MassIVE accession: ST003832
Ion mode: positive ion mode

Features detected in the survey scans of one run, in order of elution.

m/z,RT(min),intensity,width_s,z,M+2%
721.054,8.53,1.9e5,9,-,-
113.035,8.53,1.9e5,9,-,-
314.084,8.53,1.8e5,9,-,-
129.018,8.53,1.8e5,9,-,-
442.059,8.53,1.8e5,10,-,-
401.214,8.53,1.8e5,15,-,-
228.090,8.53,1.6e5,13,-,-
213.094,8.53,1.6e5,28,-,-
229.082,8.53,1.4e5,25,-,-
389.055,8.53,1.4e5,9,-,-
153.090,8.53,1.4e5,12,-,-
159.040,8.53,1.2e5,7,-,-
450.047,8.53,1.2e5,10,-,-
395.047,8.53,1.2e5,9,-,-
658.065,8.53,1.1e5,9,-,-
284.294,8.53,1.1e5,25,-,-
495.062,8.53,1.1e5,9,-,-
79.229,8.53,9.9e4,9,-,-
329.118,8.53,9.4e4,10,-,-
194.102,8.53,9.2e4,29,-,-
344.041,8.53,9.1e4,10,-,-
124.079,8.53,9.0e4,9,-,-
79.450,8.53,8.7e4,6,-,-
79.007,8.53,8.5e4,7,-,-
552.060,8.53,8.4e4,7,-,-
420.074,8.53,8.3e4,9,-,-
323.108,8.53,8.3e4,31,-,-
250.988,8.53,8.2e4,41,-,-
381.094,8.53,7.8e4,16,-,-
618.107,8.53,6.4e4,9,-,-
159.186,8.53,5.7e4,61,-,-
236.014,8.53,4.9e4,13,-,-
270.021,8.55,4.5e5,9,-,-
310.124,8.55,4.1e5,12,-,-
277.128,8.55,3.6e5,16,-,-
367.098,8.55,3.2e5,9,-,-
311.108,8.55,3.1e5,12,-,-
382.134,8.55,2.2e5,9,-,-
332.146,8.55,1.9e5,13,-,-
276.195,8.55,1.9e5,109,-,-
410.073,8.55,1.8e5,13,-,-
285.995,8.55,1.5e5,10,-,-
331.077,8.55,1.4e5,12,-,-
262.103,8.55,1.3e5,16,-,-
297.124,8.55,1.3e5,9,-,-
189.985,8.55,1.1e5,18,-,-
387.144,8.55,8.8e4,7,-,-
336.140,8.55,8.4e4,16,-,-
161.092,8.55,8.2e4,10,-,-
266.114,8.55,7.8e4,33,-,-
127.080,8.55,6.6e4,9,-,-
95.060,8.55,6.5e4,27,-,-
128.071,8.55,6.2e4,53,-,-
409.113,8.55,6.1e4,12,-,-
381.113,8.55,5.1e4,12,-,-
124.073,8.58,4.5e5,10,-,-
110.071,8.58,4.4e5,13,-,-
315.134,8.58,1.8e5,7,-,-
375.198,8.58,1.7e5,15,-,-
316.119,8.58,1.2e5,6,-,-
306.014,8.58,7.6e4,13,-,-
163.133,8.58,7.1e4,33,-,-
157.074,8.60,1.9e5,16,-,-
349.117,8.60,1.1e5,27,-,-
613.152,8.60,1.1e5,13,-,-
328.113,8.60,6.6e4,10,-,-
249.969,8.60,6.2e4,10,-,-
164.091,8.63,3.7e5,18,-,-
132.059,8.63,1.6e5,13,-,-
226.180,8.63,1.5e5,98,-,-
256.984,8.63,1.3e5,15,-,-
379.097,8.63,1.1e5,12,-,-
355.146,8.63,9.4e4,13,-,-
207.097,8.63,7.3e4,15,-,-
250.111,8.63,6.9e4,24,-,-
75.055,8.63,6.4e4,30,-,-
274.274,8.63,5.7e4,28,-,-
308.133,8.63,5.3e4,7,-,-
393.124,8.63,4.3e4,12,-,-
88.112,8.65,2.7e5,16,-,-
249.119,8.65,1.7e5,21,-,-
204.063,8.65,1.5e5,15,-,-
394.134,8.65,1.2e5,19,-,-
276.088,8.65,9.0e4,15,-,-
369.071,8.65,8.8e4,12,-,-
258.980,8.65,8.7e4,16,-,-
241.154,8.65,7.1e4,24,-,-
376.175,8.65,6.9e4,25,-,-
247.973,8.65,6.5e4,24,-,-
203.142,8.65,6.1e4,15,-,-
228.232,8.65,5.4e4,25,-,-
167.081,8.65,5.4e4,12,-,-
155.107,8.65,4.2e4,10,-,-
114.055,8.68,3.5e5,21,-,-
304.113,8.68,3.2e5,12,-,-
343.153,8.68,2.7e5,16,-,-
346.135,8.68,8.0e4,10,-,-
71.072,8.68,7.9e4,15,-,-
165.031,8.68,7.8e4,15,-,-
99.055,8.68,7.3e4,16,-,-
